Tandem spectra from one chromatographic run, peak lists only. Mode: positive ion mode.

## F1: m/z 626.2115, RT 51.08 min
masses: [223.063, 266.998, 281.051, 285.009, 297.082, 299.061, 341.017, 355.069, 359.028, 371.101, 429.088]
heights: [303, 62, 206, 79, 70, 115, 162, 999, 96, 164, 131]

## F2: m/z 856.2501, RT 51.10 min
masses: [769.631]
heights: [999]

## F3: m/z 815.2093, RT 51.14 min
masses: [183.983, 355.018, 628.683, 629.727, 630.606, 674.648, 717.486, 796.787, 797.695]
heights: [243, 115, 359, 371, 999, 96, 404, 49, 65]

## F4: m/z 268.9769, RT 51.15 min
masses: [97.076, 109.043, 149.073, 154.121, 155.141, 156.099, 163.113, 177.106, 179.035, 209.240, 227.198, 233.200, 241.096, 250.279, 251.170]
heights: [135, 48, 48, 41, 40, 114, 66, 62, 60, 72, 140, 427, 92, 80, 999]

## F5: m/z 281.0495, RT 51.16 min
masses: [151.192, 165.161, 175.141, 207.132, 221.214, 245.239, 246.221, 263.245, 264.275, 265.088, 267.068]
heights: [46, 44, 41, 59, 45, 418, 143, 999, 420, 117, 46]

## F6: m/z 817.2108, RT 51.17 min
masses: [184.030, 185.107, 267.107, 281.031, 355.116, 357.170, 505.083, 522.565, 523.480, 631.598, 632.709, 633.568, 634.574, 719.684, 728.842, 757.526, 758.630, 798.847, 799.835, 800.705]
heights: [420, 43, 41, 58, 148, 127, 74, 194, 53, 63, 56, 139, 80, 49, 53, 999, 521, 100, 175, 197]

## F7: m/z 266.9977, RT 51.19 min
masses: [223.978, 224.979, 250.967, 251.974, 266.999]
heights: [15, 50, 13, 6, 999]

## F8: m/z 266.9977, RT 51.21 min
masses: [109.085, 121.115, 123.003, 135.073, 139.077, 141.096, 150.989, 155.061, 164.136, 165.141, 168.996, 177.127, 183.135, 185.141, 193.076, 197.214, 211.125, 221.151, 231.257, 248.299, 249.205, 251.029]
heights: [93, 101, 120, 93, 85, 64, 80, 91, 57, 70, 313, 71, 68, 82, 56, 82, 88, 108, 195, 632, 999, 93]

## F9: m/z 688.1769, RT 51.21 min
masses: [184.073, 207.032, 223.063, 224.064, 225.057, 266.999, 281.051, 282.051, 283.048, 285.009, 287.006, 297.082, 299.061, 300.062, 301.059, 341.017, 343.014, 355.069, 356.070, 357.067, 429.088, 431.086]
heights: [553, 93, 913, 229, 300, 130, 681, 282, 415, 167, 90, 89, 384, 157, 240, 117, 143, 841, 475, 999, 125, 232]

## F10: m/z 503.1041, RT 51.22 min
masses: [147.066, 149.045, 167.055, 221.084, 239.095, 281.051, 299.061, 326.965, 341.017, 344.976, 359.028, 415.036]
heights: [421, 939, 90, 290, 78, 999, 565, 339, 246, 360, 163, 547]

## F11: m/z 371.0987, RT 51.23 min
masses: [116.968, 149.045, 195.036, 266.999, 281.051, 285.009, 299.061, 339.038, 355.069]
heights: [78, 64, 423, 747, 111, 999, 58, 41, 908]

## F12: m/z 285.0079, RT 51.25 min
masses: [267.308, 268.979]
heights: [175, 999]

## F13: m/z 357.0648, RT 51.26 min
masses: [266.999, 267.999, 268.996, 285.010, 286.010, 287.007, 340.039, 341.036, 357.067]
heights: [82, 133, 150, 109, 185, 214, 13, 14, 999]

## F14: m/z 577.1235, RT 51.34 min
masses: [123.068, 135.027, 219.166, 221.048, 237.257, 239.125, 247.197, 265.232, 267.333, 281.078, 299.021, 313.328, 321.373, 341.269, 355.084, 415.086, 489.177, 503.598, 521.536, 558.626, 559.569, 560.664]
heights: [81, 62, 80, 649, 188, 336, 130, 627, 100, 406, 100, 63, 129, 163, 999, 449, 304, 121, 62, 292, 471, 77]

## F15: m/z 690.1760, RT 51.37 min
masses: [184.073, 223.063, 224.063, 225.060, 281.050, 282.052, 283.048, 301.058, 355.069, 356.070, 357.067, 358.068, 359.065]
heights: [999, 98, 42, 87, 59, 48, 103, 48, 65, 60, 194, 68, 74]

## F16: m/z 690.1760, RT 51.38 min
masses: [184.003, 269.019, 355.083, 356.090, 357.077, 358.102, 359.065, 371.095, 372.128, 373.126, 374.120, 375.087, 431.107, 432.183, 433.089, 671.968, 672.995]
heights: [678, 44, 275, 319, 967, 406, 462, 269, 288, 999, 439, 487, 66, 41, 64, 56, 74]

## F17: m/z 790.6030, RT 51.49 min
masses: [183.976, 603.618, 604.617, 605.596, 649.574, 692.544, 732.598, 772.645]
heights: [219, 106, 158, 999, 227, 115, 954, 46]

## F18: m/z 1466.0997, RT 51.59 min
masses: [732.682, 733.638, 734.581, 746.669, 747.644, 748.638, 916.726, 917.695, 1407.081]
heights: [624, 999, 548, 84, 142, 81, 62, 41, 54]

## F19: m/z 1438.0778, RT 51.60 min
masses: [706.593, 720.621, 732.610, 733.581, 746.650, 889.638, 915.691, 1379.073]
heights: [888, 131, 999, 44, 130, 59, 53, 47]

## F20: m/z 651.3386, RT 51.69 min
masses: [277.291, 295.252, 321.975, 341.342, 633.635, 634.348]
heights: [127, 999, 560, 61, 213, 877]

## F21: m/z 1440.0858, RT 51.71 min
masses: [125.000, 184.073, 185.077]
heights: [108, 999, 105]

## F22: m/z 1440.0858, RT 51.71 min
masses: [706.666, 707.625, 708.624, 720.635, 721.640, 732.669, 733.641, 734.613, 746.631, 747.648, 889.704, 890.695, 915.738, 916.707, 1380.133]
heights: [854, 875, 173, 111, 141, 885, 999, 216, 129, 151, 41, 59, 51, 62, 67]

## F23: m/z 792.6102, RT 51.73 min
masses: [183.998, 607.689, 651.579, 733.620, 734.608, 774.713]
heights: [97, 106, 132, 340, 999, 53]

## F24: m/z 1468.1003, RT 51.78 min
masses: [125.000, 184.073, 185.077, 186.077]
heights: [68, 999, 222, 109]

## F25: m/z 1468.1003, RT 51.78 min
masses: [732.651, 733.659, 734.677, 735.681, 736.653, 746.686, 747.758, 748.671, 749.763, 917.724, 918.750, 1409.150]
heights: [283, 707, 999, 732, 265, 47, 83, 163, 115, 53, 60, 84]

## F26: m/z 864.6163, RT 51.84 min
masses: [522.660, 540.556, 653.594, 679.622, 702.600, 733.642, 763.618, 805.798, 806.647, 846.752]
heights: [52, 624, 225, 651, 95, 62, 56, 82, 999, 105]

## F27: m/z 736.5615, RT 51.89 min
masses: [125.000, 184.073, 185.077, 186.077, 187.081]
heights: [57, 999, 325, 348, 77]

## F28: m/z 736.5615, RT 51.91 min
masses: [184.015, 185.017, 186.019, 187.008, 677.561]
heights: [999, 346, 332, 75, 58]

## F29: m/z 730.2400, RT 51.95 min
masses: [146.981, 184.073, 341.017, 355.070, 524.479, 546.508, 670.511]
heights: [171, 999, 55, 85, 47, 114, 101]

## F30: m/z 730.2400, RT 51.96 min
masses: [184.044, 281.080, 355.132, 371.145, 429.146, 445.171, 519.159, 651.270, 666.021, 667.182, 669.633, 670.587, 671.630, 695.234]
heights: [159, 55, 205, 165, 999, 260, 44, 74, 68, 639, 50, 373, 65, 40]

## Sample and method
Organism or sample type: Homo sapiens
Acquired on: LTQ Orbitrap Velos
Preparation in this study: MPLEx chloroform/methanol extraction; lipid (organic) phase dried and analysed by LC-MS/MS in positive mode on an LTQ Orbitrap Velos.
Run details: material: Calu-3 2B4 cells; method: lipidomics, positive mode; time: 24 hours; treatment: mock infection
Data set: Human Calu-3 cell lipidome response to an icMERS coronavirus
